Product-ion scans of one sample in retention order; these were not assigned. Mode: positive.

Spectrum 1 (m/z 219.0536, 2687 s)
strong (>30%): 191.059 173.048 147.033
medium (5-30%): 219.054 209.069 201.163 192.062 175.081 172.952 165.043 161.132 154.941 129.022 103.007
weak (<5%): 214.075 173.132 159.117 145.101 121.101 119.086 109.101 105.070 89.060 56.965

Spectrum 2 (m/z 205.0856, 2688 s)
strong (>30%): 149.023
medium (5-30%): 177.079 163.027 150.026 145.017 119.002 57.071
weak (<5%): 176.082 109.101 100.991 95.086 87.044 56.966

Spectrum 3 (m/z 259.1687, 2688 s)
strong (>30%): 219.054 191.059 173.048
medium (5-30%): 259.169 243.174 241.158 238.121 217.116 209.069 208.111 203.082 189.091 172.952 154.941 147.033
weak (<5%): 237.064 173.096 165.043 131.085 129.022

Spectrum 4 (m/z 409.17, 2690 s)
strong (>30%): 301.179
medium (5-30%): 315.194 302.182 271.096 98.060
weak (<5%): 297.184 272.099 259.169 171.117

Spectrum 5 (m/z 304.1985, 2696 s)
strong (>30%): 216.110 215.106
medium (5-30%): 286.188 285.184 244.177 243.174 229.122 173.096 173.059
weak (<5%): 243.138 174.099 154.075 111.117

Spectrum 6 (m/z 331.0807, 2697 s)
strong (>30%): 299.055 287.091 272.067
medium (5-30%): 300.058 288.094 273.071 255.065 98.984 91.055
weak (<5%): 298.043 271.060 244.073 227.070 149.023 95.086 81.070

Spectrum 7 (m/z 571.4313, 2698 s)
strong (>30%): 571.430 380.315
medium (5-30%): 439.389 381.318 265.252 215.106 116.071 70.066 60.081
weak (<5%): 440.393 285.184 121.065 105.070 81.070 71.050

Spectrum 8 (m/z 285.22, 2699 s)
strong (>30%): 215.106
medium (5-30%): 267.174 229.122 216.109 173.059
weak (<5%): 243.138 197.096 187.075

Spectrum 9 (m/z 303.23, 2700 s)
strong (>30%): 215.106
medium (5-30%): 285.184 243.174 229.122 216.109
weak (<5%): 286.188 243.138 173.096 173.059

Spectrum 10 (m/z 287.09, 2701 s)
strong (>30%): 216.110 215.106
medium (5-30%): 287.091 272.067 230.125 217.112 174.063
weak (<5%): 269.190 268.177 244.141 188.078 173.059 111.117 69.070

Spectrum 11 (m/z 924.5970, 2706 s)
strong (>30%): 285.184 215.106
medium (5-30%): 286.187
weak (<5%): 303.195 216.109

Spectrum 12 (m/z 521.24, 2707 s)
strong (>30%): 219.054 191.059
medium (5-30%): 445.116 387.147 347.042 329.032 285.184 237.064 173.048 147.033 118.086
weak (<5%): 457.226 446.120 405.158 405.049 387.038 369.135 348.046 330.035 311.022 220.057 215.106 184.073 104.107

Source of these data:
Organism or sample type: Aspergillus wentii
Acquired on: Q Exactive
Dataset: FAC-MS A terreus
